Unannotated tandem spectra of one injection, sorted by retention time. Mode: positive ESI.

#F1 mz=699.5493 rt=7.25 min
peak 121.9807 I=238; peak 133.0852 I=999; peak 161.1188 I=247; peak 163.0760 I=895; peak 177.1120 I=800; peak 178.0905 I=267; peak 187.0083 I=247; peak 221.1393 I=704; peak 222.1426 I=362; peak 237.1317 I=247; peak 265.1620 I=381; peak 269.2511 I=485; peak 283.2724 I=295; peak 284.2717 I=390; peak 285.2792 I=952; peak 309.1897 I=552; peak 329.3079 I=628; peak 337.1048 I=419; peak 338.1138 I=267; peak 365.2146 I=276; peak 503.3033 I=324; peak 655.5051 I=267

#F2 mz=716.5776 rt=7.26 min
peak 115.1148 I=89; peak 133.0871 I=131; peak 155.0980 I=99; peak 177.1094 I=122; peak 177.8968 I=85; peak 221.1447 I=151; peak 231.1990 I=89; peak 270.1662 I=82; peak 285.2763 I=204; peak 329.3082 I=174; peak 330.3105 I=141; peak 338.9039 I=92; peak 353.2202 I=138; peak 361.2510 I=82; peak 391.3318 I=92; peak 503.3015 I=102; peak 512.4272 I=115; peak 561.3317 I=102; peak 656.5178 I=125; peak 699.5260 I=999; peak 700.5253 I=454; peak 701.5347 I=299

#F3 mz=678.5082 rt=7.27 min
peak 105.0775 I=34; peak 111.0408 I=33; peak 133.0856 I=32; peak 163.1100 I=29; peak 175.1312 I=36; peak 203.0962 I=33; peak 212.1457 I=30; peak 224.9566 I=32; peak 283.2578 I=67; peak 287.1405 I=36; peak 336.8756 I=32; peak 337.1036 I=468; peak 337.1968 I=36; peak 338.1064 I=225; peak 364.2555 I=32; peak 365.1360 I=999; peak 366.1399 I=289; peak 535.1888 I=34; peak 658.5010 I=46; peak 674.5276 I=58; peak 675.5363 I=162; peak 676.3964 I=32

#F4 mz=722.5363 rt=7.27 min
peak 144.0912 I=705; peak 155.1475 I=646; peak 171.1182 I=676; peak 204.1488 I=705; peak 215.1302 I=646; peak 226.0793 I=676; peak 238.1615 I=705; peak 247.1678 I=676; peak 271.1540 I=705; peak 286.6825 I=646; peak 331.7136 I=735; peak 337.0991 I=911; peak 351.0753 I=705; peak 360.1711 I=646; peak 365.1298 I=646; peak 477.3033 I=852; peak 486.1925 I=646; peak 536.2794 I=676; peak 536.3611 I=646; peak 542.4391 I=646; peak 607.3170 I=676; peak 718.5558 I=999

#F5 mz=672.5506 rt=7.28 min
peak 133.0865 I=194; peak 163.0787 I=56; peak 177.1128 I=256; peak 197.2229 I=34; peak 221.1386 I=67; peak 227.1237 I=37; peak 241.2493 I=52; peak 265.1634 I=69; peak 285.2751 I=109; peak 286.2813 I=52; peak 309.1894 I=40; peak 329.3036 I=173; peak 330.3061 I=47; peak 365.1426 I=36; peak 371.2241 I=51; peak 415.2600 I=38; peak 436.3812 I=33; peak 459.2832 I=108; peak 611.4716 I=35; peak 655.4966 I=999; peak 656.5015 I=388; peak 657.5032 I=97

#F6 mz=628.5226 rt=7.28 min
peak 133.0845 I=143; peak 175.0942 I=29; peak 177.1114 I=185; peak 197.2268 I=35; peak 198.2370 I=30; peak 221.1368 I=70; peak 241.2526 I=30; peak 265.1629 I=128; peak 285.2797 I=87; peak 309.1893 I=58; peak 327.1985 I=56; peak 329.3041 I=187; peak 330.3020 I=33; peak 353.2226 I=30; peak 371.2264 I=37; peak 397.2362 I=31; peak 415.2533 I=178; peak 416.2589 I=41; peak 523.4223 I=75; peak 611.4727 I=999; peak 612.4772 I=411; peak 613.4756 I=96

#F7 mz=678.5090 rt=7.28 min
peak 99.0494 I=31; peak 117.0921 I=31; peak 133.0855 I=31; peak 149.0520 I=31; peak 168.1171 I=35; peak 177.1078 I=36; peak 210.1176 I=34; peak 283.2605 I=53; peak 337.1041 I=548; peak 337.2258 I=36; peak 338.1089 I=98; peak 339.1258 I=59; peak 365.1354 I=999; peak 366.1357 I=191; peak 366.2129 I=31; peak 402.7489 I=34; peak 485.2720 I=38; peak 572.4177 I=34; peak 637.4522 I=31; peak 674.5328 I=46; peak 675.5245 I=46; peak 676.9420 I=33

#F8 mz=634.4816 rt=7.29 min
peak 105.0318 I=379; peak 132.0919 I=348; peak 151.1150 I=394; peak 199.1234 I=485; peak 217.0972 I=333; peak 227.0638 I=379; peak 265.1373 I=379; peak 280.1021 I=348; peak 314.2177 I=348; peak 317.1745 I=394; peak 325.1987 I=757; peak 329.2195 I=363; peak 337.1783 I=363; peak 365.1393 I=591; peak 366.1357 I=591; peak 447.3140 I=348; peak 542.1286 I=409; peak 560.3520 I=469; peak 614.4792 I=560; peak 631.2862 I=379; peak 631.4150 I=772; peak 631.5029 I=999

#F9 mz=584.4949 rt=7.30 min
peak 125.1315 I=25; peak 133.0858 I=137; peak 177.1121 I=183; peak 197.2251 I=43; peak 221.1369 I=116; peak 239.1446 I=23; peak 241.2520 I=50; peak 265.1656 I=78; peak 283.1776 I=29; peak 285.2783 I=187; peak 309.1916 I=36; peak 327.2028 I=37; peak 329.3051 I=113; peak 330.3047 I=23; peak 353.2193 I=24; peak 371.2271 I=151; peak 372.2308 I=23; peak 479.3956 I=39; peak 523.4184 I=23; peak 567.4460 I=999; peak 568.4487 I=401; peak 569.4533 I=76

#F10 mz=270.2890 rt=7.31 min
peak 128.9867 I=487; peak 158.1562 I=561; peak 169.1007 I=487; peak 178.0785 I=414; peak 213.1401 I=634; peak 232.0707 I=999; peak 243.2387 I=609; peak 256.2742 I=487; peak 268.2592 I=512

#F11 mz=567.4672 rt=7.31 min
peak 133.0856 I=803; peak 177.1124 I=999; peak 197.2244 I=242; peak 221.1390 I=431; peak 265.1666 I=242; peak 269.2497 I=457; peak 270.2494 I=248; peak 283.1762 I=255; peak 285.2764 I=372; peak 285.3139 I=196; peak 286.2863 I=209; peak 321.2098 I=183; peak 327.2056 I=209; peak 329.3073 I=646; peak 371.2277 I=594; peak 372.2368 I=202; peak 479.3962 I=209; peak 480.4052 I=202; peak 523.4169 I=189; peak 551.4120 I=307; peak 564.4637 I=209; peak 565.3375 I=255

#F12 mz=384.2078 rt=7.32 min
peak 100.9562 I=97; peak 105.0339 I=118; peak 118.9822 I=118; peak 123.1164 I=97; peak 128.9709 I=93; peak 144.9972 I=102; peak 178.0736 I=106; peak 185.0071 I=97; peak 225.1774 I=93; peak 228.0690 I=89; peak 233.0802 I=122; peak 251.2018 I=93; peak 252.0941 I=130; peak 272.0680 I=999; peak 273.0707 I=219; peak 290.0768 I=154; peak 299.1565 I=89; peak 317.1594 I=89; peak 319.1891 I=102; peak 333.7228 I=93; peak 365.2754 I=89; peak 378.2011 I=93

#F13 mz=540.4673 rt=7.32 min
peak 133.0859 I=108; peak 177.1120 I=81; peak 197.2248 I=22; peak 221.1377 I=32; peak 241.2528 I=22; peak 265.1646 I=32; peak 283.1758 I=22; peak 285.2793 I=113; peak 327.2017 I=120; peak 328.2009 I=24; peak 329.3044 I=80; peak 330.3083 I=27; peak 523.4208 I=999; peak 524.4236 I=247; peak 525.4239 I=62

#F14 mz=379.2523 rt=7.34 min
peak 104.0560 I=36; peak 105.0356 I=52; peak 123.1186 I=32; peak 140.9983 I=36; peak 163.0186 I=42; peak 176.0617 I=50; peak 177.0685 I=114; peak 195.0456 I=32; peak 203.0722 I=122; peak 204.0803 I=170; peak 205.0813 I=61; peak 227.0609 I=39; peak 232.0758 I=282; peak 233.0752 I=96; peak 250.0859 I=999; peak 251.0885 I=234; peak 252.0942 I=44; peak 296.1046 I=37; peak 337.1098 I=64; peak 339.1693 I=35; peak 353.1753 I=32; peak 377.2656 I=45

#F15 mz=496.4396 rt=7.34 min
peak 133.0856 I=127; peak 177.1116 I=96; peak 221.1389 I=54; peak 239.1482 I=22; peak 241.2502 I=48; peak 283.1757 I=202; peak 284.1789 I=35; peak 285.2792 I=138; peak 286.2839 I=30; peak 329.3066 I=71; peak 330.3079 I=33; peak 391.3383 I=25; peak 435.3704 I=35; peak 479.3952 I=999; peak 480.3967 I=281; peak 481.4022 I=57

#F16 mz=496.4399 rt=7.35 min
peak 133.0862 I=136; peak 177.1125 I=95; peak 197.2252 I=26; peak 221.1386 I=43; peak 265.1635 I=24; peak 283.1758 I=184; peak 284.1772 I=25; peak 285.2790 I=86; peak 286.2820 I=20; peak 329.3058 I=49; peak 435.3692 I=21; peak 479.3942 I=999; peak 480.3973 I=261; peak 481.4000 I=75

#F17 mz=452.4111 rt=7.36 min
peak 125.1321 I=25; peak 127.1462 I=28; peak 133.0853 I=200; peak 177.1120 I=102; peak 195.1194 I=21; peak 197.2245 I=49; peak 221.1378 I=32; peak 239.1492 I=348; peak 240.1533 I=36; peak 241.2529 I=41; peak 285.2786 I=116; peak 329.3043 I=60; peak 369.2954 I=27; peak 370.3008 I=20; peak 395.3664 I=21; peak 413.3779 I=45; peak 435.3680 I=999; peak 436.3716 I=322; peak 437.3749 I=57

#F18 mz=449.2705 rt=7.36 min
peak 113.1352 I=20; peak 133.0867 I=174; peak 177.1139 I=113; peak 221.1369 I=34; peak 239.1488 I=298; peak 241.2490 I=24; peak 285.2776 I=44; peak 329.3057 I=59; peak 347.3162 I=24; peak 369.2970 I=163; peak 370.3010 I=51; peak 391.3371 I=21; peak 435.3684 I=999; peak 436.3678 I=63

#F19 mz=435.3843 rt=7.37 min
peak 117.0921 I=171; peak 125.1341 I=99; peak 127.1462 I=133; peak 131.0816 I=103; peak 133.0859 I=999; peak 141.1646 I=180; peak 147.1165 I=99; peak 151.0959 I=137; peak 177.1139 I=347; peak 195.0762 I=142; peak 195.1245 I=154; peak 197.2245 I=296; peak 213.1721 I=99; peak 235.0848 I=103; peak 239.1499 I=716; peak 240.1563 I=150; peak 241.2511 I=167; peak 285.2766 I=296; peak 315.2937 I=120; peak 325.7082 I=116; peak 378.3248 I=107; peak 391.3410 I=253

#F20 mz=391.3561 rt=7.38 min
peak 89.0610 I=74; peak 107.0722 I=77; peak 113.1331 I=108; peak 133.0862 I=429; peak 134.0903 I=114; peak 139.1430 I=65; peak 141.1627 I=86; peak 151.0961 I=80; peak 156.1844 I=65; peak 177.1132 I=216; peak 191.8544 I=65; peak 195.1234 I=999; peak 196.1250 I=123; peak 197.1281 I=102; peak 197.2264 I=191; peak 215.1506 I=80; peak 285.2785 I=219; peak 295.2558 I=92; peak 347.3153 I=65; peak 353.1981 I=77; peak 359.2283 I=71; peak 388.3936 I=71

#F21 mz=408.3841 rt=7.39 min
peak 107.0695 I=23; peak 127.1471 I=24; peak 133.0856 I=188; peak 151.0981 I=30; peak 177.1126 I=130; peak 195.1223 I=383; peak 196.1263 I=45; peak 197.2243 I=27; peak 241.2507 I=27; peak 285.2793 I=53; peak 286.2832 I=23; peak 347.3164 I=26; peak 391.3418 I=999; peak 392.3444 I=260; peak 393.3511 I=40

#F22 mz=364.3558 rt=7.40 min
peak 97.0982 I=29; peak 107.0712 I=67; peak 113.1313 I=53; peak 133.0852 I=362; peak 151.0966 I=999; peak 152.0996 I=65; peak 153.1037 I=40; peak 187.1524 I=31; peak 197.2257 I=110; peak 213.1575 I=29; peak 237.1623 I=34; peak 241.2542 I=46; peak 243.1007 I=71; peak 285.2798 I=58; peak 286.1743 I=36; peak 286.2782 I=39; peak 287.2772 I=31; peak 335.7087 I=30; peak 347.3152 I=957; peak 348.3190 I=231; peak 349.3243 I=63; peak 362.0676 I=30

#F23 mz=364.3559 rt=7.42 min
peak 106.0757 I=85; peak 108.0775 I=71; peak 109.0968 I=64; peak 128.9507 I=68; peak 133.0854 I=301; peak 134.0887 I=71; peak 151.0956 I=999; peak 163.0721 I=81; peak 163.1456 I=85; peak 165.0815 I=88; peak 222.2276 I=71; peak 241.2413 I=78; peak 259.1694 I=78; peak 285.2696 I=115; peak 303.2920 I=71; peak 308.1609 I=68; peak 333.1711 I=75; peak 344.2690 I=71; peak 347.3151 I=759; peak 348.3187 I=183; peak 349.3258 I=190; peak 361.9771 I=71

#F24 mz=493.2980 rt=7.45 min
peak 135.0817 I=65; peak 166.0919 I=68; peak 176.1536 I=68; peak 185.0910 I=60; peak 189.8823 I=68; peak 203.1728 I=71; peak 221.1205 I=68; peak 242.1393 I=74; peak 257.1951 I=74; peak 263.2310 I=62; peak 313.2730 I=102; peak 316.7642 I=65; peak 354.1406 I=68; peak 392.3435 I=79; peak 412.1968 I=62; peak 413.3246 I=999; peak 414.3294 I=429; peak 425.3340 I=65; peak 448.8043 I=62; peak 458.3271 I=79; peak 490.4060 I=62; peak 491.3339 I=187

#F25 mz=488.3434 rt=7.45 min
peak 105.0319 I=73; peak 132.9801 I=73; peak 139.0930 I=67; peak 139.1300 I=88; peak 183.1352 I=64; peak 195.1259 I=143; peak 198.2324 I=70; peak 211.1710 I=67; peak 221.1411 I=79; peak 256.1599 I=64; peak 280.1657 I=67; peak 310.8402 I=70; peak 314.2779 I=70; peak 381.3203 I=67; peak 391.3424 I=999; peak 392.3471 I=196; peak 393.3528 I=91; peak 411.3173 I=67; peak 453.3565 I=70; peak 463.3422 I=82; peak 466.3214 I=70; peak 471.2805 I=88

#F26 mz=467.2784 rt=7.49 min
peak 114.1356 I=500; peak 126.0903 I=403; peak 127.0790 I=500; peak 132.0806 I=403; peak 133.1016 I=461; peak 138.0930 I=999; peak 156.1000 I=403; peak 197.1421 I=442; peak 205.1927 I=461; peak 221.1884 I=403; peak 227.1718 I=442; peak 249.1504 I=423; peak 263.2373 I=442; peak 291.2417 I=403; peak 309.2830 I=423; peak 316.1381 I=384; peak 379.7416 I=500; peak 393.1945 I=711; peak 428.2543 I=538; peak 450.2627 I=442; peak 451.3331 I=615; peak 465.3208 I=519

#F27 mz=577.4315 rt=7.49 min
peak 102.0699 I=137; peak 109.1009 I=143; peak 221.1204 I=137; peak 261.1122 I=384; peak 262.1127 I=242; peak 291.3265 I=132; peak 309.2794 I=999; peak 310.2842 I=406; peak 337.0999 I=285; peak 338.1114 I=143; peak 362.1207 I=132; peak 365.1392 I=324; peak 368.7644 I=187; peak 393.2023 I=159; peak 568.9149 I=203; peak 569.4014 I=307; peak 569.8997 I=302; peak 571.3711 I=214; peak 571.3798 I=170; peak 571.8826 I=225; peak 575.3855 I=154; peak 575.4427 I=170

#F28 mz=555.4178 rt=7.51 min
peak 98.1019 I=70; peak 102.0699 I=67; peak 112.0845 I=67; peak 121.1017 I=82; peak 145.1062 I=72; peak 192.0501 I=65; peak 208.1338 I=67; peak 221.1487 I=107; peak 299.0637 I=70; peak 301.1371 I=85; peak 309.2801 I=999; peak 310.2792 I=197; peak 317.7380 I=80; peak 415.2499 I=65; peak 473.3246 I=105; peak 474.3297 I=70; peak 538.3673 I=85; peak 546.8800 I=247; peak 546.9309 I=75; peak 547.3881 I=112; peak 547.8914 I=127; peak 549.3651 I=170

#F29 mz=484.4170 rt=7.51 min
peak 94.0654 I=102; peak 95.0753 I=91; peak 99.0772 I=105; peak 112.0866 I=113; peak 120.0810 I=174; peak 127.0947 I=84; peak 138.0916 I=392; peak 141.1125 I=94; peak 154.9346 I=84; peak 156.0995 I=87; peak 157.1151 I=84; peak 337.2772 I=94; peak 338.3101 I=87; peak 418.3782 I=105; peak 430.3628 I=113; peak 433.3425 I=98; peak 436.3826 I=124; peak 438.3775 I=87; peak 448.3798 I=305; peak 466.3905 I=999; peak 467.3916 I=385; peak 468.3930 I=105

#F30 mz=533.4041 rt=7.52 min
peak 133.0856 I=85; peak 134.0930 I=68; peak 149.1313 I=61; peak 233.1114 I=76; peak 275.1529 I=64; peak 309.2786 I=999; peak 310.2824 I=249; peak 435.3671 I=252; peak 436.3700 I=64; peak 437.3741 I=64; peak 452.3933 I=423; peak 453.3983 I=154; peak 454.3923 I=68; peak 457.3514 I=460; peak 514.3813 I=69; peak 524.8707 I=517; peak 525.3697 I=325; peak 525.8715 I=108; peak 527.3476 I=399; peak 527.8525 I=118; peak 531.3252 I=145; peak 531.3648 I=66

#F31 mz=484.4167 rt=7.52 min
peak 94.0718 I=83; peak 95.0637 I=83; peak 98.0949 I=89; peak 110.1001 I=83; peak 126.0932 I=83; peak 138.0910 I=268; peak 141.1105 I=162; peak 156.1031 I=129; peak 203.0935 I=83; peak 283.1688 I=86; peak 310.3076 I=106; peak 328.3233 I=139; peak 329.3173 I=93; peak 357.1740 I=86; peak 430.3689 I=103; peak 436.3810 I=195; peak 442.0569 I=99; peak 448.3742 I=122; peak 466.3899 I=999; peak 467.3893 I=225; peak 468.3986 I=99; peak 481.2732 I=122

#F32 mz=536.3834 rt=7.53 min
peak 121.1032 I=36; peak 177.1118 I=46; peak 185.0883 I=37; peak 269.2506 I=45; peak 309.2777 I=420; peak 310.2819 I=77; peak 367.2885 I=37; peak 436.3743 I=46; peak 453.3953 I=82; peak 454.4094 I=47; peak 457.3497 I=999; peak 458.3531 I=291; peak 524.8764 I=101; peak 525.3751 I=92; peak 525.8672 I=69; peak 527.3535 I=110; peak 527.8546 I=87; peak 528.3600 I=43; peak 533.3827 I=126; peak 533.8841 I=185; peak 534.3857 I=106; peak 534.8818 I=65

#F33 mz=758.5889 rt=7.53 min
peak 93.0679 I=64; peak 109.1051 I=67; peak 122.1037 I=59; peak 177.1102 I=59; peak 203.1502 I=72; peak 227.1839 I=61; peak 254.1273 I=61; peak 283.2623 I=999; peak 284.2644 I=151; peak 285.2724 I=79; peak 337.1049 I=87; peak 365.1372 I=146; peak 366.1349 I=103; peak 447.2472 I=61; peak 455.2925 I=61; peak 635.2611 I=64; peak 741.5391 I=143; peak 742.5402 I=156; peak 749.5064 I=61; peak 755.5244 I=105; peak 756.0379 I=97; peak 756.5376 I=100

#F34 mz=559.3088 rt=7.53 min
peak 93.0679 I=270; peak 135.0170 I=306; peak 140.1167 I=329; peak 142.9383 I=999; peak 145.1002 I=282; peak 193.2008 I=270; peak 201.0896 I=259; peak 283.1532 I=270; peak 296.1894 I=294; peak 299.2907 I=282; peak 301.1576 I=494; peak 303.2369 I=259; peak 309.2762 I=306; peak 439.3251 I=306; peak 439.7566 I=294; peak 440.2528 I=270; peak 455.3317 I=858; peak 498.4921 I=341; peak 507.4904 I=294; peak 557.2272 I=306; peak 557.2657 I=752; peak 557.3391 I=353

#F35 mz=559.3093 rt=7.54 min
peak 122.0839 I=405; peak 142.1219 I=362; peak 142.9389 I=506; peak 177.1112 I=362; peak 211.1305 I=506; peak 212.9806 I=347; peak 223.1334 I=376; peak 225.1595 I=405; peak 244.1482 I=449; peak 259.1117 I=347; peak 279.2345 I=362; peak 283.1535 I=521; peak 351.2988 I=347; peak 385.2164 I=376; peak 439.3375 I=434; peak 455.3322 I=463; peak 481.4126 I=781; peak 522.4024 I=362; peak 523.4028 I=391; peak 539.3922 I=478; peak 556.3759 I=593; peak 557.3870 I=999

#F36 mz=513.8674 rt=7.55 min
peak 95.0836 I=99; peak 133.0865 I=119; peak 177.1083 I=107; peak 239.2467 I=71; peak 241.1440 I=76; peak 245.1413 I=66; peak 309.2774 I=999; peak 310.2785 I=304; peak 311.2847 I=66; peak 370.7357 I=114; peak 386.2590 I=68; peak 435.3659 I=337; peak 479.3297 I=68; peak 485.5483 I=68; peak 499.3551 I=81; peak 502.8570 I=340; peak 503.3602 I=355; peak 504.3663 I=101; peak 505.3358 I=307; peak 505.8371 I=160; peak 511.3701 I=213; peak 511.8741 I=167

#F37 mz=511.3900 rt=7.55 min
peak 95.0850 I=174; peak 111.0785 I=91; peak 123.1164 I=106; peak 124.0823 I=106; peak 137.1298 I=114; peak 139.1112 I=98; peak 149.1297 I=91; peak 177.1136 I=151; peak 192.1438 I=98; peak 251.1157 I=95; peak 309.2790 I=999; peak 310.2836 I=291; peak 435.3692 I=242; peak 479.3863 I=95; peak 491.3585 I=110; peak 493.3968 I=125; peak 493.5237 I=102; peak 502.8576 I=416; peak 503.3585 I=250; peak 505.3349 I=371; peak 505.8357 I=151; peak 509.3457 I=114

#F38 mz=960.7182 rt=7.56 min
peak 120.0778 I=26; peak 133.0876 I=48; peak 161.1304 I=29; peak 177.1140 I=26; peak 179.0017 I=27; peak 179.0895 I=30; peak 217.1354 I=25; peak 247.2433 I=37; peak 265.1634 I=25; peak 286.1643 I=26; peak 309.0375 I=25; peak 309.1869 I=31; peak 309.2794 I=999; peak 310.2805 I=264; peak 311.2837 I=47; peak 353.3055 I=25; peak 559.2896 I=49; peak 901.6392 I=38; peak 943.6559 I=109; peak 944.6635 I=48; peak 957.6133 I=28; peak 958.6007 I=30

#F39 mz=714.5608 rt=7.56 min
peak 108.0857 I=72; peak 108.9722 I=61; peak 133.0862 I=61; peak 183.1432 I=59; peak 260.2363 I=57; peak 283.2628 I=999; peak 283.3059 I=76; peak 284.2651 I=154; peak 289.1452 I=51; peak 290.1468 I=51; peak 291.1942 I=63; peak 300.2269 I=59; peak 309.1983 I=53; peak 313.3040 I=67; peak 330.2523 I=55; peak 377.1986 I=72; peak 491.3782 I=61; peak 655.3721 I=53; peak 697.5045 I=150; peak 698.5124 I=82; peak 711.5187 I=139; peak 712.5833 I=74

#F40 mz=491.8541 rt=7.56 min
peak 107.0882 I=129; peak 109.1016 I=124; peak 133.0810 I=129; peak 163.1430 I=129; peak 217.1071 I=211; peak 309.2798 I=999; peak 310.2847 I=293; peak 311.2842 I=160; peak 313.2635 I=134; peak 314.2778 I=124; peak 315.2090 I=154; peak 317.2491 I=149; peak 350.1780 I=144; peak 351.1928 I=129; peak 473.3696 I=175; peak 480.8491 I=247; peak 481.3494 I=206; peak 483.3204 I=510; peak 483.8221 I=190; peak 484.3221 I=139; peak 489.3457 I=206; peak 489.8564 I=232

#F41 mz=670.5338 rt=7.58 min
peak 159.1202 I=56; peak 163.0795 I=56; peak 230.0486 I=77; peak 255.1329 I=61; peak 255.2282 I=67; peak 283.2627 I=999; peak 284.2657 I=289; peak 285.2727 I=67; peak 286.3291 I=59; peak 325.1949 I=200; peak 327.1971 I=93; peak 327.2760 I=69; peak 365.1310 I=125; peak 374.2906 I=72; peak 408.2261 I=69; peak 415.3448 I=75; peak 425.9204 I=59; peak 461.3199 I=88; peak 653.4841 I=297; peak 654.4879 I=88; peak 655.4993 I=85; peak 667.4423 I=203

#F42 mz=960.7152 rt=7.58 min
peak 134.0875 I=138; peak 200.0139 I=127; peak 227.0579 I=132; peak 227.1338 I=121; peak 256.2393 I=121; peak 275.1629 I=144; peak 309.2796 I=999; peak 310.2831 I=409; peak 348.1978 I=127; peak 365.1360 I=138; peak 398.3959 I=149; peak 419.2665 I=121; peak 421.2678 I=132; peak 565.8062 I=121; peak 606.3375 I=127; peak 647.0664 I=149; peak 674.2935 I=121; peak 838.4933 I=132; peak 842.5686 I=138; peak 930.9782 I=127; peak 943.6575 I=215; peak 957.5693 I=132

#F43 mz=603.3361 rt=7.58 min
peak 117.0943 I=262; peak 142.9394 I=301; peak 157.1026 I=204; peak 195.0568 I=233; peak 265.1019 I=407; peak 289.1553 I=204; peak 289.1891 I=204; peak 308.2376 I=204; peak 320.7397 I=213; peak 325.2025 I=310; peak 336.1826 I=213; peak 356.2500 I=243; peak 365.1346 I=999; peak 366.1333 I=272; peak 367.2731 I=223; peak 391.2744 I=272; peak 397.3608 I=272; peak 403.7473 I=213; peak 409.3275 I=233; peak 499.3596 I=223; peak 569.2070 I=213; peak 601.3896 I=291

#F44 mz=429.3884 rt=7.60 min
peak 97.0610 I=231; peak 107.0896 I=273; peak 123.1230 I=231; peak 128.0590 I=213; peak 133.0883 I=205; peak 154.1313 I=239; peak 157.1044 I=205; peak 173.1319 I=213; peak 179.0868 I=222; peak 181.1227 I=205; peak 243.2139 I=231; peak 271.2087 I=222; peak 285.2632 I=222; peak 299.2345 I=265; peak 303.2226 I=231; peak 309.2800 I=273; peak 317.2478 I=273; peak 393.3488 I=487; peak 411.3594 I=999; peak 412.3649 I=615; peak 427.2994 I=512; peak 427.3521 I=504

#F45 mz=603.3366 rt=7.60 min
peak 104.9951 I=423; peak 107.0855 I=423; peak 133.0954 I=423; peak 142.9361 I=442; peak 166.1252 I=461; peak 177.1207 I=404; peak 186.1203 I=500; peak 195.0578 I=442; peak 199.1291 I=461; peak 223.2104 I=461; peak 247.8914 I=500; peak 271.2260 I=442; peak 313.2881 I=461; peak 316.9162 I=576; peak 327.2098 I=826; peak 344.1840 I=423; peak 365.1337 I=999; peak 366.1478 I=423; peak 366.7169 I=538; peak 483.3708 I=576; peak 523.4103 I=653; peak 579.3219 I=423

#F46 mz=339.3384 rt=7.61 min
peak 105.0328 I=60; peak 121.1009 I=37; peak 122.1081 I=44; peak 127.1485 I=37; peak 135.1167 I=43; peak 149.1370 I=38; peak 153.1271 I=46; peak 157.1232 I=47; peak 163.0740 I=54; peak 163.1481 I=108; peak 181.1568 I=58; peak 191.1786 I=74; peak 193.1924 I=38; peak 209.1916 I=67; peak 210.1973 I=38; peak 223.2052 I=50; peak 234.2320 I=41; peak 237.2178 I=55; peak 303.3026 I=158; peak 321.3176 I=71; peak 322.3179 I=65; peak 337.1040 I=999

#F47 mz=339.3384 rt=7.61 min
peak 111.0808 I=44; peak 125.0975 I=50; peak 125.1315 I=49; peak 135.1172 I=69; peak 139.1107 I=101; peak 149.1302 I=62; peak 153.1287 I=53; peak 163.1462 I=121; peak 171.1352 I=41; peak 177.1621 I=101; peak 181.1577 I=73; peak 195.1765 I=45; peak 196.1691 I=41; peak 209.1893 I=44; peak 210.1949 I=41; peak 223.2076 I=51; peak 233.2257 I=54; peak 251.2372 I=44; peak 303.3060 I=113; peak 321.3140 I=120; peak 322.3171 I=44; peak 337.1050 I=999

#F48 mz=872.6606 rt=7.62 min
peak 93.0717 I=47; peak 95.0872 I=68; peak 107.0867 I=47; peak 125.1321 I=49; peak 135.0377 I=49; peak 149.0584 I=46; peak 161.1329 I=46; peak 177.1154 I=53; peak 183.0840 I=51; peak 279.2246 I=78; peak 291.2708 I=46; peak 309.1971 I=47; peak 309.2791 I=999; peak 310.2843 I=251; peak 311.2895 I=93; peak 343.1479 I=46; peak 633.4182 I=46; peak 635.4965 I=55; peak 746.4230 I=46; peak 855.6041 I=144; peak 856.6042 I=104; peak 869.6046 I=55

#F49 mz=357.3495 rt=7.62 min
peak 105.0344 I=461; peak 109.1003 I=86; peak 115.0757 I=89; peak 135.1163 I=84; peak 139.1125 I=96; peak 143.1033 I=103; peak 149.1326 I=210; peak 153.1271 I=84; peak 153.1604 I=101; peak 163.0758 I=999; peak 167.1413 I=106; peak 168.1469 I=84; peak 181.1591 I=184; peak 185.1518 I=101; peak 191.1794 I=127; peak 205.1924 I=89; peak 223.2072 I=139; peak 233.2276 I=109; peak 237.2191 I=91; peak 261.2660 I=81; peak 303.3050 I=215; peak 321.3153 I=380

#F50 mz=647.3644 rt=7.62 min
peak 113.9742 I=128; peak 142.9386 I=256; peak 195.0585 I=434; peak 237.0686 I=219; peak 239.0856 I=194; peak 265.1013 I=211; peak 283.1118 I=244; peak 303.2290 I=202; peak 309.1292 I=132; peak 310.1633 I=219; peak 337.1038 I=566; peak 455.3272 I=165; peak 527.3915 I=999; peak 528.3959 I=591; peak 543.3858 I=132; peak 602.4282 I=149; peak 625.4410 I=206; peak 626.4421 I=132; peak 636.9529 I=202; peak 637.4540 I=161; peak 643.5223 I=132; peak 645.4587 I=206

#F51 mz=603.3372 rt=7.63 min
peak 115.9932 I=281; peak 131.0049 I=426; peak 133.0841 I=270; peak 175.1470 I=260; peak 213.1663 I=260; peak 239.0893 I=260; peak 240.1509 I=291; peak 286.2989 I=260; peak 295.1890 I=291; peak 295.2177 I=322; peak 310.1576 I=364; peak 311.1908 I=291; peak 366.1352 I=302; peak 435.3177 I=291; peak 483.3661 I=999; peak 523.4167 I=676; peak 524.4264 I=604; peak 549.4089 I=322; peak 567.4224 I=281; peak 599.5028 I=312; peak 600.4303 I=302; peak 601.3673 I=562

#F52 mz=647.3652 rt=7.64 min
peak 133.0888 I=127; peak 142.9375 I=171; peak 195.0583 I=191; peak 239.0833 I=198; peak 287.1447 I=131; peak 295.1932 I=184; peak 337.1053 I=208; peak 347.2606 I=168; peak 361.2283 I=107; peak 361.2935 I=127; peak 372.2089 I=147; peak 379.3186 I=117; peak 527.3887 I=999; peak 528.3934 I=271; peak 529.3948 I=111; peak 543.3843 I=124; peak 567.4426 I=144; peak 602.4180 I=204; peak 607.4294 I=214; peak 625.4418 I=188; peak 644.4218 I=121; peak 645.4126 I=201

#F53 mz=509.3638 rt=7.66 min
peak 95.0835 I=355; peak 108.0464 I=211; peak 133.1016 I=403; peak 151.0956 I=221; peak 163.1456 I=221; peak 197.0751 I=355; peak 203.1841 I=211; peak 211.1322 I=346; peak 239.2392 I=230; peak 257.1886 I=240; peak 257.2483 I=326; peak 275.2421 I=259; peak 309.2822 I=355; peak 369.0661 I=259; peak 391.3104 I=230; peak 427.3413 I=250; peak 463.2821 I=240; peak 465.3324 I=250; peak 493.4132 I=317; peak 506.3530 I=259; peak 507.3258 I=999; peak 507.3683 I=596

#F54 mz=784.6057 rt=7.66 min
peak 99.0396 I=37; peak 109.1052 I=42; peak 111.0785 I=36; peak 123.1186 I=49; peak 133.0857 I=64; peak 135.1101 I=57; peak 155.1475 I=36; peak 160.0922 I=36; peak 217.1987 I=36; peak 219.1086 I=36; peak 221.1393 I=57; peak 309.2790 I=999; peak 310.2818 I=301; peak 311.2811 I=73; peak 337.0982 I=79; peak 353.3034 I=58; peak 385.1266 I=37; peak 441.3488 I=48; peak 454.3315 I=63; peak 767.5510 I=362; peak 768.5592 I=124; peak 781.4243 I=87

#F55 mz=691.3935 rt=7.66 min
peak 142.9395 I=131; peak 166.0945 I=94; peak 184.1077 I=90; peak 209.1217 I=98; peak 214.1166 I=101; peak 239.0818 I=225; peak 255.1171 I=90; peak 265.1046 I=161; peak 287.1405 I=90; peak 288.0340 I=105; peak 309.1312 I=109; peak 391.2814 I=94; peak 527.3991 I=98; peak 528.4134 I=113; peak 539.4103 I=98; peak 571.4177 I=999; peak 572.4220 I=390; peak 588.6382 I=105; peak 589.4332 I=165; peak 590.4298 I=135; peak 591.4362 I=113; peak 611.4150 I=124

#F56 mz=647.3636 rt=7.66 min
peak 149.0156 I=256; peak 151.0341 I=231; peak 193.1151 I=239; peak 213.1151 I=265; peak 222.9839 I=256; peak 285.2703 I=265; peak 310.1625 I=299; peak 329.1748 I=324; peak 337.1057 I=999; peak 365.1357 I=487; peak 383.2075 I=299; peak 523.3558 I=265; peak 527.3887 I=914; peak 528.3947 I=359; peak 567.4547 I=350; peak 568.2634 I=256; peak 602.4158 I=563; peak 607.4264 I=333; peak 611.4122 I=273; peak 625.4319 I=512; peak 626.4590 I=239; peak 645.4295 I=265

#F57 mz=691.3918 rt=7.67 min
peak 135.1279 I=115; peak 163.0847 I=125; peak 207.1770 I=120; peak 227.1329 I=110; peak 239.0898 I=211; peak 241.0948 I=115; peak 241.1553 I=115; peak 281.2483 I=115; peak 283.1131 I=192; peak 326.1930 I=120; peak 337.1104 I=235; peak 381.1001 I=178; peak 417.2540 I=115; peak 528.4193 I=173; peak 571.4186 I=999; peak 572.4233 I=490; peak 573.4243 I=159; peak 589.4169 I=139; peak 590.4391 I=149; peak 611.4826 I=149; peak 687.4869 I=115; peak 689.7930 I=120

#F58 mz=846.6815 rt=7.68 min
peak 173.1512 I=999; peak 173.1844 I=472; peak 247.1335 I=490; peak 289.2418 I=418; peak 291.2181 I=381; peak 297.2840 I=472; peak 365.1364 I=436; peak 376.3013 I=418; peak 378.0196 I=436; peak 509.3359 I=545; peak 525.3251 I=436; peak 529.2767 I=436; peak 589.1403 I=399; peak 635.8226 I=527; peak 636.7303 I=418; peak 649.4510 I=399; peak 744.4854 I=436; peak 808.0186 I=509; peak 829.6257 I=945; peak 829.7198 I=399; peak 843.5814 I=599; peak 844.6002 I=599

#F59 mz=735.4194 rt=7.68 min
peak 129.0704 I=80; peak 133.1063 I=80; peak 149.1298 I=91; peak 163.1507 I=87; peak 221.1448 I=117; peak 266.1649 I=87; peak 285.8450 I=97; peak 293.1757 I=84; peak 305.8756 I=121; peak 309.2791 I=399; peak 327.1381 I=101; peak 589.3236 I=84; peak 615.4446 I=999; peak 616.4470 I=258; peak 617.4465 I=121; peak 633.4509 I=101; peak 634.4619 I=241; peak 635.4633 I=134; peak 636.4695 I=84; peak 655.5021 I=84; peak 723.5246 I=184; peak 733.4420 I=104

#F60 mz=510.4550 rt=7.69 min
peak 117.0900 I=92; peak 133.0856 I=250; peak 137.0297 I=72; peak 141.1628 I=109; peak 177.1091 I=161; peak 183.1324 I=75; peak 221.1331 I=112; peak 255.2645 I=202; peak 265.1667 I=81; peak 269.2357 I=78; peak 283.1718 I=302; peak 283.2256 I=81; peak 284.1770 I=98; peak 299.2906 I=262; peak 359.0890 I=81; peak 449.3360 I=101; peak 449.3814 I=112; peak 450.3429 I=83; peak 461.3072 I=78; peak 493.4094 I=999; peak 494.4182 I=533; peak 495.4229 I=101

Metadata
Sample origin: Homo sapiens
Mass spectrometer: maXis
Sample: material: skin swab
Data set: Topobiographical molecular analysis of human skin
